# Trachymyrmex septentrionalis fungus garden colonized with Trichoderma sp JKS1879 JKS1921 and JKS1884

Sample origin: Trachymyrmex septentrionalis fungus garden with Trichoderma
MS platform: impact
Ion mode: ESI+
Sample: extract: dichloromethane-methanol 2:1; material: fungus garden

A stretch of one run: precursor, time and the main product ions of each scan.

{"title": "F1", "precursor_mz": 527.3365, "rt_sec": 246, "peaks": [[169.134,0.268],[173.099,0.147],[173.131,1.000],[197.129,0.976],[201.092,0.180],[201.124,0.477],[228.169,0.135],[229.153,0.148],[242.153,0.233],[282.180,0.867],[283.182,0.251],[286.176,0.226],[325.197,0.184],[339.182,0.261],[356.226,0.208],[357.209,0.158],[395.254,0.139],[469.250,0.208]]}

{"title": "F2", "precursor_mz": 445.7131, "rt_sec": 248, "peaks": [[120.085,0.109],[130.069,0.103],[146.060,0.102],[157.079,0.323],[157.098,0.185],[159.095,0.436],[185.093,0.420],[188.072,0.946],[189.076,0.139],[205.098,0.116],[245.156,0.100],[281.173,0.121],[304.143,1.000],[305.148,0.200],[332.138,0.733],[333.140,0.158],[427.284,0.188],[431.215,0.130]]}

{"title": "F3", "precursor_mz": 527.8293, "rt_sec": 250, "peaks": [[169.136,0.225],[173.132,0.532],[197.130,0.434],[198.131,0.072],[201.124,0.345],[228.174,0.102],[229.152,0.122],[275.162,0.135],[282.181,1.000],[283.181,0.161],[286.174,0.210],[339.204,0.086],[357.213,0.080],[367.272,0.086],[375.225,0.066],[395.264,0.185],[524.310,0.089],[525.305,0.066]]}

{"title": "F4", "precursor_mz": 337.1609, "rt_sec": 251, "peaks": [[113.103,0.150],[121.109,0.152],[135.122,0.175],[147.083,0.179],[147.120,0.235],[159.117,0.199],[165.057,0.181],[167.034,1.000],[168.041,0.146],[169.093,0.244],[185.051,0.153],[237.117,0.153],[275.166,0.359],[275.206,0.200],[285.110,0.135],[293.167,0.215],[295.082,0.153],[321.162,0.236]]}

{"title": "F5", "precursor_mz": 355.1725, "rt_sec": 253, "peaks": [[125.063,0.168],[131.091,0.142],[167.073,0.132],[205.087,0.111],[247.171,0.172],[248.174,0.172],[275.162,0.120],[291.155,0.242],[291.199,0.302],[293.176,0.139],[309.203,0.138],[319.154,0.964],[320.153,0.128],[321.162,0.138],[337.162,1.000],[338.163,0.175],[353.203,0.186],[355.175,0.408]]}

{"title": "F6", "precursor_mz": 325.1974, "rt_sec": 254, "peaks": [[100.081,0.009],[125.065,0.009],[133.070,0.007],[165.054,0.037],[169.085,0.012],[185.098,0.007],[198.185,0.141],[239.089,0.008],[263.164,0.015],[305.171,0.020],[307.185,0.152],[308.199,0.026],[323.181,0.110],[325.197,1.000]]}

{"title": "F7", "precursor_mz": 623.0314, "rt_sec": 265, "peaks": [[269.937,0.044],[289.944,0.072],[325.198,0.529],[331.954,0.117],[351.960,0.077],[393.969,0.199],[413.977,0.139],[415.972,0.127],[455.986,0.199],[457.986,0.056],[475.993,0.228],[477.989,0.412],[478.991,0.041],[540.007,0.986],[541.009,0.130],[558.017,0.319],[559.020,0.044],[623.033,1.000]]}

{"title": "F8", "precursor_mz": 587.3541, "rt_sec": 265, "peaks": [[104.114,0.074],[184.076,0.381],[185.076,0.049],[287.163,0.066],[303.158,0.313],[304.165,0.054],[305.172,1.000],[306.176,0.171],[307.185,0.279],[308.190,0.046],[325.196,0.228]]}

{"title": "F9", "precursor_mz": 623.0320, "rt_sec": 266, "peaks": [[289.942,0.064],[291.939,0.047],[325.198,0.646],[331.953,0.108],[351.958,0.070],[373.963,0.049],[393.971,0.185],[413.976,0.130],[415.971,0.131],[455.986,0.179],[457.982,0.056],[475.993,0.222],[477.988,0.388],[478.986,0.053],[540.006,0.994],[541.007,0.096],[558.016,0.312],[623.031,1.000]]}

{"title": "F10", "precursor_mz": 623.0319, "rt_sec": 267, "peaks": [[287.948,0.041],[289.943,0.060],[290.926,0.045],[325.198,0.715],[331.953,0.111],[351.958,0.078],[393.969,0.199],[413.975,0.153],[415.971,0.130],[455.986,0.186],[457.980,0.056],[475.992,0.224],[477.987,0.413],[540.005,1.000],[541.009,0.118],[558.015,0.344],[623.032,0.993]]}

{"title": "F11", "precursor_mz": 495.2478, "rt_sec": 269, "peaks": [[120.083,0.106],[157.080,0.101],[159.097,0.092],[159.116,0.096],[188.073,0.145],[205.094,0.145],[226.118,0.091],[269.104,0.142],[302.151,0.324],[304.145,1.000],[305.147,0.177],[325.199,0.113],[332.140,0.811],[333.142,0.161],[441.191,0.186],[443.201,0.104],[445.218,0.236],[486.205,0.087]]}

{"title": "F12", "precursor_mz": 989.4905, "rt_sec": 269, "peaks": [[302.148,0.663],[303.152,0.139],[304.146,0.164],[325.200,0.262],[332.136,0.512],[333.142,0.201],[415.231,0.145],[441.193,0.247],[445.225,0.955],[446.228,0.240],[486.220,0.246],[746.369,1.000],[747.369,0.561],[748.372,0.200],[877.417,0.103],[961.491,0.302],[962.500,0.128],[989.486,0.711]]}

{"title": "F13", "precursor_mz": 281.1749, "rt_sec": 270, "peaks": [[105.075,0.124],[107.057,0.126],[109.068,0.105],[113.100,0.141],[123.046,0.140],[123.085,0.223],[125.066,0.165],[133.068,0.203],[135.085,0.272],[137.064,0.212],[139.078,0.141],[149.066,0.148],[151.078,0.514],[153.094,1.000],[169.090,0.191],[205.162,0.099],[219.179,0.120],[247.167,0.144]]}

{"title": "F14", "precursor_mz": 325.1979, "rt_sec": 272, "peaks": [[165.054,0.015],[307.186,0.121],[308.188,0.025],[325.196,1.000]]}

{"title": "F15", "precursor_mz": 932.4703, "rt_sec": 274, "peaks": [[302.150,0.706],[303.154,0.122],[304.144,0.196],[332.138,0.675],[333.141,0.145],[415.233,0.160],[441.191,0.129],[445.223,0.922],[446.227,0.244],[486.215,0.087],[633.282,0.082],[746.369,1.000],[747.370,0.490],[748.372,0.130],[819.382,0.065],[904.477,0.103],[905.486,0.086],[932.471,0.355]]}

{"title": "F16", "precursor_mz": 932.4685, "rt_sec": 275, "peaks": [[302.150,0.860],[303.153,0.158],[304.145,0.236],[332.138,0.732],[333.140,0.212],[415.233,0.212],[441.191,0.118],[445.223,0.915],[446.223,0.280],[486.214,0.095],[633.283,0.087],[746.368,1.000],[747.369,0.504],[748.373,0.138],[819.383,0.092],[904.474,0.121],[905.476,0.080],[932.467,0.300]]}

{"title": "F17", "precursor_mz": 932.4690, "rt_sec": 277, "peaks": [[302.149,1.000],[303.151,0.158],[304.145,0.252],[305.144,0.085],[332.138,0.755],[333.140,0.218],[415.234,0.198],[441.190,0.194],[445.221,0.785],[446.225,0.285],[486.217,0.111],[633.283,0.133],[746.364,0.994],[747.367,0.421],[748.371,0.088],[904.476,0.146],[905.475,0.099],[932.466,0.277]]}

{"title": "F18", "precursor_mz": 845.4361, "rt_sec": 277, "peaks": [[205.101,0.112],[302.149,1.000],[303.152,0.230],[304.145,0.179],[325.196,0.126],[332.137,0.215],[403.210,0.557],[429.192,0.108],[431.207,0.888],[432.209,0.259],[441.187,0.107],[445.222,0.156],[514.204,0.109],[516.295,0.108],[544.290,0.734],[545.292,0.196],[661.275,0.105],[845.434,0.211]]}

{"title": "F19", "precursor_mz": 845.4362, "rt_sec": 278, "peaks": [[302.150,1.000],[303.155,0.192],[304.145,0.172],[325.198,0.104],[332.139,0.298],[403.211,0.667],[404.217,0.179],[431.207,0.865],[432.211,0.224],[445.225,0.136],[514.208,0.125],[516.295,0.134],[544.293,0.538],[545.298,0.151],[661.274,0.140],[774.367,0.101],[817.443,0.131],[845.435,0.222]]}

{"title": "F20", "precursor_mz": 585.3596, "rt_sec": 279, "peaks": [[129.106,0.117],[184.171,0.145],[212.166,0.533],[213.169,0.117],[217.051,0.134],[242.150,0.111],[267.195,0.048],[269.186,1.000],[270.189,0.123],[303.158,0.192],[305.172,0.836],[307.185,0.107],[340.259,0.202],[341.265,0.047],[368.254,0.331],[369.257,0.130],[453.303,0.069],[558.019,0.056]]}

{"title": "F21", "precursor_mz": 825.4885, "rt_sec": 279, "peaks": [[120.085,0.330],[197.130,0.132],[282.180,0.987],[283.182,0.175],[289.154,0.459],[305.172,0.209],[306.172,0.118],[307.189,0.259],[346.211,0.174],[367.233,0.784],[368.236,0.166],[374.206,1.000],[375.212,0.210],[539.293,0.117],[541.312,0.225],[543.323,0.195],[655.385,0.142],[740.433,0.163]]}

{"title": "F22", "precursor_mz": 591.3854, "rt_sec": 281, "peaks": [[305.172,1.000],[306.175,0.259],[307.187,0.693],[308.192,0.143]]}

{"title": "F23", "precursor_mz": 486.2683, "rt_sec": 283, "peaks": [[126.058,0.210],[138.059,1.000],[139.061,0.067],[144.067,0.274],[168.068,0.174],[186.078,0.190],[204.088,0.247]]}

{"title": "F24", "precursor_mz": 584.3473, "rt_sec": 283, "peaks": [[303.156,0.987],[304.160,0.167],[305.171,1.000],[306.175,0.122]]}

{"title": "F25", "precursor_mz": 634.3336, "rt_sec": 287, "peaks": [[244.062,0.536],[271.071,0.601],[273.086,0.413],[289.082,0.369],[299.072,0.628],[299.101,0.726],[301.083,0.544],[309.087,0.270],[317.113,0.925],[318.117,0.278],[327.097,0.939],[345.110,1.000],[413.205,0.339],[431.218,0.396],[459.212,0.478],[475.242,0.658],[485.228,0.343],[634.330,0.274]]}

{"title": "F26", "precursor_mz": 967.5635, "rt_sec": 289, "peaks": [[175.090,0.140],[197.129,0.107],[282.180,0.571],[296.159,0.120],[344.159,0.365],[345.162,0.100],[367.232,1.000],[368.236,0.259],[401.215,0.104],[413.217,0.115],[429.212,0.784],[430.215,0.211],[452.286,0.337],[453.291,0.107],[539.352,0.133],[710.388,0.137],[795.445,0.171],[880.497,0.146]]}

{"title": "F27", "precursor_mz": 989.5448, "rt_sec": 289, "peaks": [[263.164,0.015],[282.175,0.022],[283.193,0.016],[284.177,0.013],[299.160,0.013],[360.165,0.014],[367.228,0.020],[374.202,0.013],[413.218,0.022],[485.288,0.019],[497.316,0.016],[503.332,0.033],[525.170,0.013],[933.547,0.014],[985.545,0.207],[986.557,0.184],[987.559,0.110],[989.545,1.000]]}

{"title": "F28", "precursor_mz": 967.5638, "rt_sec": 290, "peaks": [[175.088,0.120],[197.132,0.098],[282.181,0.573],[283.187,0.112],[296.158,0.169],[328.164,0.158],[344.160,0.314],[367.232,1.000],[368.235,0.166],[413.217,0.329],[414.218,0.098],[429.210,0.538],[430.215,0.143],[452.285,0.320],[453.287,0.091],[539.355,0.081],[710.389,0.080],[795.440,0.121]]}

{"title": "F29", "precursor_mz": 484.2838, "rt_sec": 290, "peaks": [[114.098,0.121],[142.089,0.143],[159.094,0.249],[169.134,0.217],[173.135,0.117],[175.088,0.493],[176.089,0.091],[185.077,0.130],[197.130,0.537],[211.111,0.091],[242.130,0.132],[252.114,0.091],[282.183,1.000],[283.187,0.163],[344.159,0.232],[367.234,0.642],[368.229,0.089],[452.284,0.178]]}

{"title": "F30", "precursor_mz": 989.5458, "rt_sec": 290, "peaks": [[197.130,0.041],[282.179,0.248],[302.147,0.040],[328.168,0.098],[367.212,0.045],[368.236,0.045],[395.264,0.096],[413.217,0.253],[414.231,0.057],[446.217,0.042],[480.323,0.079],[493.295,0.053],[516.319,0.040],[694.402,0.051],[985.553,0.494],[986.546,0.781],[987.549,0.262],[989.539,1.000]]}
